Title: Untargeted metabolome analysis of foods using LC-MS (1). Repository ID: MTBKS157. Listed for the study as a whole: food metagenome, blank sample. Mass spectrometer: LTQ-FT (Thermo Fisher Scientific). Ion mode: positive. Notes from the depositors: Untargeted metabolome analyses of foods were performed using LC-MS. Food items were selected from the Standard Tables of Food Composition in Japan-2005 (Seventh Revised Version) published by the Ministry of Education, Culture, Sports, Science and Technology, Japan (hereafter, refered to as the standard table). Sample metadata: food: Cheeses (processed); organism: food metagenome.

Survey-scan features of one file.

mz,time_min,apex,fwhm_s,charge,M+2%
570.839,10.11,1.4e6,27,2,-
702.864,10.92,2.0e6,22,1,4
770.851,10.92,2.0e6,22,1,-
634.877,10.92,1.9e6,26,1,4
838.839,10.92,1.7e6,22,1,4
566.888,10.92,1.5e6,26,1,-
622.285,13.37,4.9e6,13,-,-
187.108,13.37,1.9e6,12,-,-
675.330,13.43,1.6e6,26,1,-
632.270,13.50,3.5e6,17,1,-
626.366,13.50,1.7e6,17,3,-
389.203,13.57,1.5e6,17,-,-
345.213,14.14,4.1e6,25,1,2
384.728,18.79,6.9e6,12,-,-
384.978,18.79,6.2e6,12,-,-
512.635,18.79,5.0e6,12,3,-
307.983,18.79,1.8e6,12,-,-
308.184,18.79,1.5e6,12,-,-
768.448,18.86,4.1e6,17,2,-
254.161,21.80,1.7e6,36,1,1
385.552,22.47,6.4e6,22,3,-
577.824,22.47,2.6e6,22,2,-
389.202,22.82,1.9e6,25,1,3
461.194,22.89,2.7e6,21,2,-
417.244,22.89,1.6e6,21,1,2
322.186,23.30,4.9e6,24,1,2
428.232,23.84,3.5e6,16,3,-
570.640,23.84,3.2e6,16,3,-
428.483,23.84,3.2e6,16,-,-
428.733,23.84,1.6e6,16,2,-
338.168,23.90,2.1e6,20,2,-
675.329,23.90,1.7e6,20,1,-
345.213,24.22,1.2e7,23,1,2
689.418,24.22,3.1e6,23,1,8
474.255,24.49,2.0e6,113,1,4
460.764,24.84,3.9e6,17,2,-
307.511,24.84,3.5e6,17,3,-
920.519,24.84,1.9e6,17,1,13
401.286,25.11,1.6e6,20,1,2
430.247,25.24,2.0e6,17,2,-
588.298,25.52,1.5e6,21,1,6
632.269,25.81,3.9e6,21,1,10
458.758,25.88,4.1e6,17,2,-
306.174,25.88,1.9e6,21,3,-
166.086,26.32,2.2e6,37,1,-
357.212,26.52,1.4e6,38,1,-
360.212,27.29,2.1e6,25,1,3
442.265,28.12,3.7e6,23,1,4
290.160,28.24,2.4e6,19,2,-
579.312,28.24,1.3e6,19,1,6
519.229,28.44,1.7e6,25,1,-
261.144,28.51,1.7e6,46,1,-
279.134,28.51,1.6e6,26,1,-
498.788,28.58,6.7e6,18,1,-
498.537,28.58,6.1e6,18,2,-
664.380,28.58,5.1e6,18,3,-
399.232,28.58,3.1e6,18,-,-
399.031,28.58,2.3e6,18,-,-
996.067,28.58,2.2e6,18,2,-
399.432,28.58,1.6e6,18,-,-
499.289,28.58,1.4e6,18,-,-
486.255,29.08,5.8e6,21,1,4
633.271,29.08,2.3e6,20,1,7
609.275,29.08,1.8e6,16,2,-
400.212,29.15,3.9e6,16,3,-
599.814,29.15,1.8e6,16,2,-
300.411,29.15,1.7e6,16,2,-
474.255,29.48,1.9e7,21,1,4
947.502,29.48,2.4e6,16,1,17
626.366,29.55,1.7e7,17,3,-
470.277,29.55,1.3e7,17,1,-
470.027,29.55,1.2e7,17,2,-
939.044,29.55,8.0e6,22,2,-
376.223,29.55,4.9e6,17,-,-
376.423,29.55,4.8e6,17,-,-
470.779,29.55,3.1e6,17,-,-
784.115,29.55,2.8e6,17,3,-
376.624,29.55,2.5e6,17,-,-
602.350,29.63,4.7e6,18,-,-
301.679,29.63,3.7e6,18,2,-
317.665,29.63,3.2e6,18,2,-
634.321,29.63,2.6e6,18,1,12
382.186,29.70,4.0e6,18,-,-
763.363,29.70,2.9e6,18,1,-
717.340,29.77,2.1e6,18,1,-
261.144,29.85,8.0e6,26,1,1
734.318,30.13,6.2e6,17,1,9
375.187,30.13,4.8e6,21,1,-
446.707,30.20,1.3e6,16,2,-
382.186,30.27,3.2e6,16,2,-
763.363,30.27,1.8e6,16,1,14
414.234,30.34,2.2e6,20,1,-
448.239,30.40,2.5e6,16,1,-
368.948,30.40,1.4e6,20,2,-
647.335,30.75,8.1e6,17,1,7
570.231,30.75,3.6e6,17,2,-
401.959,30.82,2.8e6,17,-,-
401.708,30.82,2.8e6,17,2,-
535.276,30.82,1.7e6,17,3,-
541.982,30.89,3.9e6,13,1,-
406.738,30.89,3.3e6,17,2,-
406.989,30.89,2.8e6,17,-,-
812.469,30.89,2.4e6,13,2,-
451.266,30.89,1.8e6,17,1,-
542.651,30.89,1.7e6,13,-,-
322.689,30.96,1.6e6,37,2,-
489.255,30.96,1.5e6,41,1,4
366.200,31.03,1.8e6,16,1,-
731.392,31.03,1.4e6,16,-,-
641.375,31.10,4.4e6,20,1,9
615.280,31.10,1.7e6,20,1,-
321.191,31.16,1.1e7,16,2,-
258.168,31.29,3.4e6,16,2,-
515.329,31.29,2.8e6,16,1,-
543.277,31.36,2.5e6,20,1,-
784.322,31.42,3.0e6,16,-,-
392.665,31.42,1.6e6,20,2,-
390.187,31.49,6.6e6,24,1,-
603.297,31.49,3.1e6,20,1,6
537.298,31.49,1.8e6,17,3,-
481.756,31.63,2.6e6,17,2,-
656.324,31.63,2.5e6,25,1,7
592.806,31.70,6.8e6,16,2,-
395.540,31.70,2.3e6,16,3,-
489.255,31.77,8.4e6,16,1,5
451.732,31.83,2.0e6,16,2,-
669.285,31.83,1.4e6,16,1,-
497.271,32.05,1.8e6,17,-,-
390.187,32.18,1.5e7,20,1,3
779.366,32.18,2.8e6,12,1,-
684.372,32.25,3.9e6,20,3,-
513.781,32.25,3.3e6,37,-,-
513.531,32.25,2.9e6,33,2,-
531.249,32.25,2.2e6,20,2,-
1061.492,32.25,2.2e6,20,1,15
1026.053,32.25,2.0e6,20,2,-
571.308,32.32,5.0e6,41,1,6
312.191,32.32,2.2e6,16,-,-
623.376,32.32,1.6e6,12,1,-
322.689,32.38,1.2e7,16,2,-
644.372,32.38,8.8e6,16,1,7
758.414,32.38,5.9e6,20,1,10
581.826,32.38,4.1e6,20,2,-
756.402,32.38,3.9e6,28,1,-
388.220,32.38,3.0e6,20,3,-
378.705,32.45,1.0e7,33,2,-
379.710,32.45,6.1e6,20,2,-
546.276,32.45,4.5e6,16,1,-
587.831,32.58,3.2e6,17,-,-
587.580,32.58,2.2e6,17,2,-
783.102,32.58,2.1e6,17,3,-
267.134,32.58,1.6e6,21,1,-
388.220,32.80,1.1e7,16,3,-
571.308,32.86,2.3e7,16,1,6
581.826,32.86,1.4e7,16,2,-
602.313,32.86,1.7e6,16,-,-
531.249,32.93,6.5e6,16,2,-
1061.492,32.93,4.3e6,12,1,17
471.245,32.93,1.8e6,16,2,-
499.284,33.00,3.1e6,17,3,-
593.863,33.00,2.4e6,17,-,-
748.421,33.00,2.4e6,17,2,-
396.244,33.00,2.3e6,17,3,-
603.314,33.00,1.5e6,21,1,-
231.170,33.14,1.1e7,24,1,-
461.333,33.14,3.2e6,24,1,5
606.260,33.14,1.4e6,20,1,-
378.705,33.27,4.8e7,16,2,-
756.401,33.27,3.5e7,16,1,11
252.806,33.27,2.9e6,16,3,-
266.481,33.27,2.6e6,16,3,-
396.244,33.41,6.3e6,17,3,-
593.863,33.41,6.1e6,17,2,-
737.339,33.41,1.9e6,21,2,-
459.232,33.55,1.8e6,13,-,-
483.225,33.55,1.5e6,17,2,-
606.261,33.69,3.9e6,17,-,-
438.271,33.83,1.9e6,17,2,-
584.376,33.97,2.7e6,21,1,-
292.692,33.97,2.1e6,17,2,-
474.255,34.04,8.3e6,16,1,4
556.764,34.11,2.8e6,16,2,-
648.823,34.17,2.3e6,16,-,-
275.671,34.24,8.6e6,17,2,-
550.334,34.24,6.3e6,17,1,6
446.584,34.24,2.0e6,17,3,-
619.381,34.24,1.5e6,17,-,-
584.757,34.24,1.4e6,12,2,-
577.073,34.31,1.2e7,17,2,-
576.822,34.31,8.2e6,17,2,-
768.760,34.31,3.9e6,17,3,-
777.897,34.31,2.3e6,21,2,-
392.181,34.31,1.8e6,50,1,-
518.935,34.31,1.5e6,25,3,-
333.187,34.45,3.3e7,17,3,-
499.276,34.45,3.0e7,17,2,-
997.545,34.45,1.7e7,17,1,17
627.370,34.45,8.5e6,29,1,-
574.824,34.45,4.9e6,17,2,-
383.552,34.45,1.4e6,17,3,-
